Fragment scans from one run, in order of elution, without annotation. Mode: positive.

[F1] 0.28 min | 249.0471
112.8960:24 129.0035:51 143.0193:41 147.0141:100 155.0191:35 159.0144:28 161.0299:35 173.0298:42 189.0247:53 249.0462:57

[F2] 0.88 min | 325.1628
70.0656:21 82.0896:7 89.0168:6 106.0961:7 135.0805:7 172.9527:10 202.1061:7 265.1147:20 312.2935:7 325.1675:100

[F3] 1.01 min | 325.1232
70.0656:59 265.1073:100

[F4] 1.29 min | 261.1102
61.0402:10 83.0856:9 87.0555:6 89.0345:11 98.9754:7 116.9863:6 123.0811:6 215.0593:11 243.0556:7 261.1088:100

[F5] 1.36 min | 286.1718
79.1012:4 97.0510:5 104.1068:6 187.1611:5 244.9749:13 256.7641:4 268.1616:11 286.1713:100

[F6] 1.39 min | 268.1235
56.9859:4 75.0055:5 111.0144:5 136.0616:12 208.1020:12 209.0800:6 210.0823:6 268.1226:100

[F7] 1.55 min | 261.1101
54.9302:3 93.8567:4 261.1102:100

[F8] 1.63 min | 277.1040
67.8892:36 70.0657:41 84.9600:61 107.9376:44 149.0230:100 150.1492:45 235.0956:48

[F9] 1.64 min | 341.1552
155.0710:6 195.0984:6 251.1248:6 281.1343:5 323.1491:9 325.9746:5 341.1597:100

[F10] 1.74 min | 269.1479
209.1152:100 251.1262:20

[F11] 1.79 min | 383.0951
74.0925:27 183.8588:30 297.1657:32 323.1570:55 383.0927:100

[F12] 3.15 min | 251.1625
81.0701:7 95.0856:7 99.0443:7 107.0856:9 109.0650:9 145.1014:7 147.1171:9 163.1121:7 233.1537:12 251.1623:100

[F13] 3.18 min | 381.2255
71.0495:3 81.0701:3 99.0442:4 113.0170:3 123.0806:3 321.1681:5 323.1827:4 363.1767:4 363.2144:4 381.2257:100

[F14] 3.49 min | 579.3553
79.0546:9 81.0338:12 81.0703:9 83.0493:12 89.0598:6 91.0544:7 95.0491:6 123.0806:7 463.2697:6 579.3544:100

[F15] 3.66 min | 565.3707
79.0546:8 81.0337:12 83.0495:6 89.0598:10 93.0699:7 95.0493:9 107.0856:8 109.0644:7 167.0706:8 565.3767:100

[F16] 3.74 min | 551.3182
83.0494:12 89.0599:17 197.0128:18 215.0232:11 295.0862:15 331.0623:14 335.1461:13 335.1845:13 435.2346:15 551.3213:100

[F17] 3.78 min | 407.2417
107.0493:9 107.0856:9 109.1011:9 121.1013:8 125.0960:11 145.1017:13 149.0964:9 161.0960:9 163.1122:10 407.2418:100

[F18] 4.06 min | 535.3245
107.0857:10 123.0802:8 125.0964:13 309.1693:8 333.2046:8 335.1837:12 379.2092:15 393.2270:10 477.2842:12 535.3317:100

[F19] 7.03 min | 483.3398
57.0704:11 59.0497:15 81.0704:8 95.0859:11 97.1011:10 125.0960:9 167.1065:12 191.1065:8 209.1175:15 483.3451:100

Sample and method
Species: Homo sapiens
Acquired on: Q Exactive
Preparation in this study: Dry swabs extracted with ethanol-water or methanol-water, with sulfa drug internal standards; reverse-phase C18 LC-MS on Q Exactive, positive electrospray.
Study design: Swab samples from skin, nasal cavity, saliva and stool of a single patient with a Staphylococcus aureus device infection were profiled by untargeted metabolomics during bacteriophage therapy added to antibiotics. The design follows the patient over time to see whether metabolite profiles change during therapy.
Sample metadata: clinical group: Staphylococcus aureus device infection; treatment: bacteriophage therapy with antibiotics; material: saliva swab; extract: methanol-water (4:1); time: day 22; method: C18 reverse phase, positive ESI, Q Exactive
Study: Bacteriophage
